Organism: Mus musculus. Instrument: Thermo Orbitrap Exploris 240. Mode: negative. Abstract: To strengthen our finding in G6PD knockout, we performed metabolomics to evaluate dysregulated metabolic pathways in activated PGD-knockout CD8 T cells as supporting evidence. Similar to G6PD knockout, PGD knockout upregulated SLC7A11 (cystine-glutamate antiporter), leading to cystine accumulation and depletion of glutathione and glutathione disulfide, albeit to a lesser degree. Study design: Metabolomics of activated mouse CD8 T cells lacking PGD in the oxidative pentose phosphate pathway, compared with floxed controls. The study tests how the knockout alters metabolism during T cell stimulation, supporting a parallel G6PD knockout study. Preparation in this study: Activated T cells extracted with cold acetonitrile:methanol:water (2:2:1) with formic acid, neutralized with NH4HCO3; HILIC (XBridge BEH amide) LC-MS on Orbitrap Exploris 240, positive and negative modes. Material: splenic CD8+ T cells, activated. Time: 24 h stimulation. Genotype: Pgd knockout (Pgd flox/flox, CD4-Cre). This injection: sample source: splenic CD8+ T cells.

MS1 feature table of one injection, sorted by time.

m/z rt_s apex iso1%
548.957 954 7.4e4 -
314.969 954 6.6e4 -
196.994 954 4.1e5 -
474.940 954 3.4e5 -
392.937 954 3.4e5 -
304.940 954 2.5e5 -
458.909 954 2.1e5 -
564.875 954 1.7e5 -
344.957 954 1.7e5 -
154.062 954 1.5e5 -
436.927 954 1.5e5 -
147.947 954 1.5e5 -
482.870 954 9.7e4 -
302.948 954 9.6e4 -
369.971 954 9.2e4 -
329.980 954 9.0e4 -
451.974 954 8.9e4 -
470.924 954 8.5e4 -
388.921 954 8.3e4 -
498.902 954 7.4e4 -
522.863 954 6.3e4 -
426.935 954 6.3e4 -
384.949 954 6.2e4 -
410.903 954 5.9e4 -
74.025 954 4.4e4 -
160.962 954 3.8e4 -
176.984 955 6.4e5 -
310.935 955 5.8e5 -
200.955 955 4.2e5 -
156.991 955 2.9e5 -
376.905 955 2.6e5 -
262.955 955 2.0e5 -
76.970 955 1.3e5 -
116.929 955 1.1e5 -
416.898 955 9.9e4 -
149.945 955 7.0e4 -
346.910 955 6.2e4 -
588.836 955 5.7e4 -
115.077 955 4.1e4 -
188.939 956 7.5e5 2
78.959 956 6.9e5 -
228.932 956 5.3e5 -
100.986 956 3.5e5 -
294.904 956 2.7e5 -
240.947 956 2.3e5 -
144.975 956 2.1e5 -
162.960 956 2.1e5 -
400.867 956 1.5e5 -
334.896 956 1.3e5 -
306.919 956 1.3e5 -
206.950 956 1.1e5 -
220.945 956 9.3e4 -
264.908 956 8.6e4 -
298.932 956 8.3e4 -
272.922 956 8.2e4 -
198.966 956 8.0e4 -
286.917 956 7.2e4 -
278.932 956 5.2e4 -
182.989 956 5.2e4 -
356.902 956 4.9e4 -
128.035 956 4.8e4 -
506.832 956 4.5e4 -
164.978 956 4.3e4 -
342.894 956 4.0e4 -
389.876 956 3.4e4 -
123.902 958 3.1e5 -
121.030 958 2.4e5 -
224.916 958 1.1e5 -
204.913 958 7.3e4 -
134.973 958 6.8e4 -
125.899 958 5.2e4 -
330.880 958 4.1e4 -
127.897 958 4.0e4 -
244.906 958 3.8e4 -
88.040 958 3.3e4 -
136.962 959 4.0e4 -
436.844 960 4.2e4 -
118.952 960 3.9e4 -
114.936 962 1.3e5 -
270.003 962 7.8e4 -
275.017 962 6.6e4 -
198.918 962 5.6e4 -
248.973 962 3.8e4 -
112.986 963 1.7e5 -
116.935 963 5.4e4 -
216.929 967 1.1e5 -
114.056 968 6.9e4 -
260.892 968 6.0e4 -
238.910 968 5.1e4 -
194.947 970 1.4e5 -
75.009 973 3.9e4 -
131.082 975 4.3e5 -
94.981 976 7.2e5 -
99.006 976 6.7e5 -
78.959 976 4.2e5 -
130.088 976 1.1e5 8
116.072 976 4.2e4 -
154.062 979 3.3e5 5
171.075 979 2.9e5 4
253.078 979 8.9e4 8
215.065 979 6.6e4 6
295.089 979 4.5e4 -
251.042 980 3.7e5 4
121.030 980 2.5e5 -
285.155 980 2.1e5 9
123.902 980 2.0e5 -
195.051 980 1.6e5 5
112.986 980 1.5e5 -
229.060 980 7.5e4 6
333.045 980 7.0e4 8
370.999 980 6.1e4 -
227.071 980 5.4e4 -
405.112 980 3.6e4 -
305.048 982 1.2e5 -
172.958 986 5.3e5 -
191.020 986 1.5e5 -
125.900 986 1.2e5 -
155.002 987 3.5e5 -
194.906 987 2.0e5 -
196.994 987 1.8e5 -
174.947 987 1.5e5 -
78.959 991 2.1e5 -
155.002 995 3.9e5 -
172.958 997 7.7e5 -
194.906 997 2.8e5 -
196.994 997 2.0e5 -
191.020 997 2.0e5 -
174.947 997 1.7e5 -
89.024 1000 5.9e5 -
166.984 1000 9.8e4 -
179.038 1002 1.1e5 -
174.947 1004 2.0e5 -
78.959 1004 1.5e5 -
154.948 1004 1.2e5 -
119.017 1006 2.2e5 -
191.020 1009 3.2e5 -
178.973 1009 2.6e5 -
89.024 1013 5.6e5 -
194.906 1015 4.5e5 -
235.954 1015 3.9e4 -
191.020 1017 4.0e5 -
174.947 1017 2.4e5 -
232.925 1021 1.2e5 -
196.994 1023 3.6e5 2
119.017 1023 2.9e5 -
255.108 1023 2.6e5 7
78.959 1023 2.6e5 -
154.948 1023 2.2e5 -
154.062 1023 2.0e5 -
195.086 1023 1.9e5 5
271.082 1023 1.7e5 5
156.078 1023 1.5e5 5
166.984 1023 1.4e5 -
195.051 1023 1.3e5 -
293.064 1023 1.3e5 6
174.954 1023 7.1e4 -
347.215 1023 6.4e4 12
174.102 1023 6.1e4 -
369.197 1023 5.0e4 10
391.039 1023 3.3e4 -
155.002 1024 4.6e5 -
123.902 1024 1.8e5 -
179.038 1024 1.3e5 -
114.936 1024 8.5e4 -
145.098 1026 3.7e5 -
121.030 1026 2.4e5 -
221.031 1028 6.0e4 -
319.064 1031 2.2e5 3
227.102 1031 1.4e5 7
265.057 1031 8.6e4 7
185.091 1031 5.6e4 -
155.002 1032 4.3e5 -
78.959 1032 1.7e5 -
241.086 1032 3.4e4 -
89.024 1039 5.6e5 -
174.947 1044 3.1e5 -
78.959 1044 1.5e5 -
194.906 1046 4.6e5 -
208.935 1046 5.3e4 -
123.902 1052 1.9e5 -
155.002 1054 4.1e5 -
125.900 1054 1.4e5 -
194.906 1055 5.0e5 -
174.947 1055 4.8e5 -
194.947 1055 1.4e5 -
235.954 1055 3.8e4 -
234.914 1056 2.1e5 -
178.973 1056 2.0e5 -
89.024 1058 5.7e5 -
155.002 1061 3.9e5 -
194.947 1061 1.6e5 -
132.030 1061 7.1e4 -
155.002 1065 3.9e5 -
236.879 1065 4.0e4 -
174.947 1067 7.7e5 -
194.906 1067 6.8e5 -
121.030 1068 2.2e5 -
238.878 1070 3.4e4 -
178.973 1071 2.0e5 -
123.902 1071 1.9e5 -
194.947 1073 2.0e5 -
176.936 1073 1.3e5 -
111.009 1073 1.0e5 -
89.024 1075 5.9e5 -
314.906 1076 3.8e4 -
196.895 1079 1.7e5 -
176.936 1079 1.4e5 -
89.025 1083 5.9e5 -
114.936 1083 7.8e4 -
155.002 1088 4.1e5 -
194.946 1090 2.3e5 -
121.030 1092 2.1e5 -
196.895 1092 2.0e5 -
176.936 1092 1.5e5 -
234.914 1094 6.6e5 -
89.024 1095 5.4e5 -
172.958 1101 5.2e5 -
96.971 1103 3.8e4 -
89.024 1104 5.9e5 -
121.030 1104 2.2e5 -
196.895 1108 2.3e5 -
155.002 1113 4.2e5 -
176.936 1113 1.6e5 -
155.002 1121 4.2e5 -
89.024 1124 5.5e5 -
176.936 1124 1.6e5 -
141.017 1128 6.1e5 -
155.002 1135 4.2e5 -
172.958 1141 5.7e5 -
155.002 1147 4.3e5 -
172.958 1152 6.0e5 -
172.958 1163 6.0e5 -
217.003 1165 1.4e5 -
89.024 1167 6.0e5 -
89.024 1176 5.9e5 -
155.002 1180 4.3e5 -
89.025 1184 5.7e5 -
172.958 1195 6.8e5 -
155.002 1195 4.4e5 -
119.017 1197 1.4e5 -
98.025 1197 1.1e5 -
